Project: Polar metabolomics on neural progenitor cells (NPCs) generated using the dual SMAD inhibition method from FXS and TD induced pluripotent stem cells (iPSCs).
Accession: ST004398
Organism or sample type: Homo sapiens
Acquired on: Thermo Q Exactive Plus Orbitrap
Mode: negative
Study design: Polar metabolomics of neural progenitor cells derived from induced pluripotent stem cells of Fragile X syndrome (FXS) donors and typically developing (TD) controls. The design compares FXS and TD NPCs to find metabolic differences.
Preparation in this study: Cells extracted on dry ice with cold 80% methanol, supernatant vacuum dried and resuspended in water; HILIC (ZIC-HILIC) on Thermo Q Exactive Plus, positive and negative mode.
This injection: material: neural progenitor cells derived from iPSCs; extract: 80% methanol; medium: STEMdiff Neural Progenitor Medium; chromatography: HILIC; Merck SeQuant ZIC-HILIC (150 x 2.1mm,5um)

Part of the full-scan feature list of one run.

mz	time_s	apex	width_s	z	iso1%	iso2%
261.073	509	1.7e6	8	1	10	-
613.161	511	1.4e6	10	1	28	11
306.076	511	9.8e7	11	1	11	4
272.089	511	1.6e6	11	1	13	4
88.039	512	4.3e6	8	-	-	-
109.039	514	6.2e6	20	-	-	-
83.024	514	5.7e6	32	-	-	-
132.055	514	5.1e6	10	-	-	-
91.029	514	3.1e6	10	-	-	-
328.058	514	2.4e6	15	-	-	-
130.050	514	2.3e6	4	-	-	-
92.024	514	2.0e6	10	-	-	-
120.055	514	1.8e6	17	-	-	-
135.028	514	1.7e6	14	-	-	-
152.001	515	5.0e6	10	1	3	5
93.033	515	2.3e6	25	-	-	-
94.979	516	6.9e6	10	-	-	-
74.023	516	3.8e6	10	-	-	-
104.034	516	2.0e6	8	-	-	-
146.045	518	1.1e8	10	1	5	-
128.034	518	1.6e7	13	1	5	-
102.055	518	1.0e7	10	1	4	-
114.018	518	4.2e6	7	-	-	-
315.081	518	2.0e6	7	1	16	-
214.048	519	3.4e6	10	1	7	-
174.040	521	3.3e8	13	1	7	1
130.050	521	1.6e7	13	1	6	-
156.029	521	2.4e6	14	-	-	-
175.037	521	1.4e6	14	-	-	-
106.040	523	3.4e7	20	-	-	-
114.018	523	4.5e6	8	1	4	-
105.044	523	2.4e6	24	-	-	-
121.039	523	1.6e6	8	-	-	-
174.046	523	1.3e6	15	-	-	-
96.968	525	1.4e7	14	-	-	-
107.035	525	1.4e7	27	-	-	-
182.058	525	9.9e6	13	1	6	8
109.039	525	9.1e6	44	1	7	-
83.024	525	7.9e6	14	-	-	-
244.059	525	7.7e6	13	-	-	-
132.055	525	6.2e6	41	-	-	-
145.051	525	6.1e6	31	1	9	4
91.029	525	4.7e6	6	-	-	-
122.035	525	3.9e6	13	1	4	6
136.050	525	3.3e6	14	-	-	-
148.050	525	3.3e6	17	-	-	-
82.028	525	2.9e6	16	-	-	-
163.061	525	2.7e6	27	1	8	-
121.051	525	2.7e6	31	-	-	-
130.040	525	2.7e6	16	1	6	-
123.044	525	2.4e6	14	-	-	-
107.024	525	2.4e6	13	-	-	-
159.067	525	2.2e6	18	-	-	-
150.066	525	2.1e6	65	-	-	-
186.078	525	2.1e6	30	-	-	-
175.061	525	2.0e6	24	1	8	-
123.055	525	1.9e6	89	-	-	-
124.050	525	1.9e6	14	-	-	-
108.019	525	1.8e6	13	-	-	-
98.023	525	1.7e6	108	-	-	-
147.066	525	1.6e6	25	-	-	-
95.024	525	1.6e6	14	-	-	-
82.040	525	1.5e6	7	-	-	-
189.077	525	1.5e6	61	1	8	-
122.984	525	1.4e6	14	-	-	-
93.033	526	2.3e6	41	-	-	-
91.029	529	3.0e6	6	-	-	-
120.055	529	1.7e6	8	-	-	-
132.029	530	3.7e7	10	1	5	-
194.012	535	6.7e6	9	1	6	5
171.005	535	2.1e6	11	1	8	12
106.040	536	1.3e7	4	-	-	-
94.979	537	7.4e6	41	-	-	-
426.022	539	4.7e6	10	1	10	-
147.029	540	7.2e6	6	-	-	-
106.040	543	1.7e7	7	-	-	-
112.039	543	2.8e6	21	-	-	-
210.028	545	4.9e6	10	1	4	-
606.075	546	2.8e7	10	1	20	5
147.029	546	1.2e7	17	1	5	-
117.018	546	3.4e6	10	1	4	-
302.534	546	1.5e6	11	1	7	-
106.040	547	1.9e7	4	-	-	-
168.990	549	2.9e6	10	1	3	-
361.018	549	2.3e6	9	1	12	3
209.030	553	2.3e6	20	-	-	-
107.035	555	1.2e7	20	-	-	-
191.019	555	8.6e6	17	1	7	2
129.018	555	5.7e6	21	1	6	-
87.007	555	4.4e6	24	1	4	-
91.029	555	3.6e6	20	-	-	-
120.055	555	2.4e6	27	-	-	-
145.013	556	7.1e6	6	-	-	-
145.013	559	1.1e7	6	1	5	-
78.958	559	8.2e6	6	-	-	-
101.023	559	5.5e6	10	1	4	-
281.031	559	3.2e6	6	1	4	2
121.028	560	1.7e6	58	-	-	-
140.011	562	3.8e7	11	1	2	1
135.029	562	4.4e6	7	-	-	-
158.924	565	3.9e6	4	-	-	-
237.988	566	8.1e6	10	1	3	-
135.029	566	4.1e6	7	-	-	-
390.900	566	1.5e6	15	-	-	-
96.968	567	3.3e8	9	-	-	-
78.958	567	1.3e8	7	-	-	-
107.035	567	1.3e7	7	-	-	-
109.039	567	5.1e6	9	-	-	-
131.035	567	2.9e6	13	-	-	-
194.946	569	2.0e8	13	1	0	2
176.935	569	1.5e8	13	1	0	2
292.923	569	1.8e7	13	-	-	-
133.013	569	5.2e6	4	-	-	-
254.913	569	1.8e6	9	-	-	-
174.946	569	1.4e6	13	-	-	-
80.962	569	1.3e6	16	-	-	-
334.880	569	2.5e6	31	-	-	-
96.968	570	3.4e8	10	1	0	-
115.002	570	1.4e6	4	-	-	-
78.958	572	1.3e8	9	-	-	-
216.928	572	1.4e6	54	-	-	-
414.846	572	2.4e7	15	1	5	2
398.886	572	1.7e6	14	-	-	-
259.022	573	1.6e6	16	1	7	-
512.823	575	8.7e6	17	-	-	-
96.965	575	1.8e6	6	-	-	-
107.035	576	1.6e7	6	-	-	-
89.023	576	5.7e6	6	-	-	-
91.029	576	4.5e6	6	-	-	-
122.035	576	3.6e6	7	-	-	-
123.044	576	2.4e6	56	-	-	-
133.013	577	1.2e8	11	1	5	1
115.002	577	1.2e7	7	1	4	-
275.022	577	2.5e6	7	1	10	3
210.007	577	1.3e6	9	-	-	-
89.023	579	6.3e6	13	-	-	-
179.055	579	2.4e6	11	1	6	-
238.977	579	2.6e6	10	1	4	2
221.060	580	2.8e6	11	1	9	5
96.968	582	9.7e7	11	-	-	-
168.990	582	2.9e6	10	-	-	-
106.040	583	3.4e7	21	-	-	-
107.035	583	1.9e7	6	-	-	-
109.039	583	8.8e6	26	-	-	-
91.029	583	5.0e6	11	-	-	-
122.035	583	3.8e6	11	-	-	-
136.050	583	3.2e6	24	-	-	-
118.040	583	3.1e6	19	-	-	-
120.055	583	3.1e6	6	1	9	-
92.024	583	3.0e6	23	-	-	-
105.044	583	2.7e6	26	-	-	-
90.008	583	1.9e6	10	-	-	-
135.029	584	4.7e6	10	-	-	-
445.053	585	3.8e6	9	1	12	3
78.958	586	2.1e7	6	-	-	-
314.905	586	2.0e6	30	-	-	-
106.040	589	2.3e7	6	-	-	-
78.958	589	2.0e7	16	-	-	-
107.035	589	9.6e6	4	-	-	-
128.034	589	5.1e6	28	-	-	-
92.024	589	2.1e6	7	-	-	-
135.029	590	2.2e7	6	-	-	-
207.014	594	6.3e6	13	1	7	-
89.023	594	4.9e6	95	-	-	-
423.022	594	2.4e6	10	1	15	4
123.044	594	2.4e6	17	-	-	-
136.032	596	1.3e6	19	-	-	-
505.988	596	1.6e7	13	1	12	3
91.029	597	4.1e6	9	-	-	-
527.957	597	2.2e6	11	1	26	16
263.475	597	1.4e6	11	2	25	-
565.048	598	2.4e7	11	1	18	5
96.968	599	2.6e7	23	-	-	-
83.024	599	7.6e6	27	-	-	-
107.035	600	1.4e7	11	1	5	-
109.039	600	8.8e6	9	-	-	-
132.055	600	7.1e6	13	1	7	3
145.051	600	6.1e6	13	1	8	-
148.050	600	3.6e6	13	1	8	-
136.050	600	3.2e6	9	-	-	-
120.055	600	2.8e6	10	1	7	6
134.035	600	2.7e6	13	-	-	-
157.051	600	2.7e6	13	1	8	-
121.051	600	2.6e6	14	1	7	-
163.061	600	2.6e6	14	1	9	-
130.040	600	2.6e6	13	1	5	9
105.044	600	2.6e6	9	1	8	63
171.067	600	2.5e6	13	1	9	-
133.051	600	2.3e6	14	1	8	-
175.062	600	2.1e6	9	1	7	-
159.067	600	2.1e6	13	1	10	-
150.066	600	2.0e6	24	1	8	-
107.024	600	1.9e6	9	-	-	-
186.078	600	1.9e6	13	1	9	9
124.050	600	1.9e6	23	1	6	-
108.019	600	1.9e6	13	-	-	-
123.055	600	1.7e6	30	-	-	-
121.039	600	1.7e6	40	-	-	-
162.066	600	1.6e6	24	-	-	-
90.008	600	1.6e6	9	-	-	-
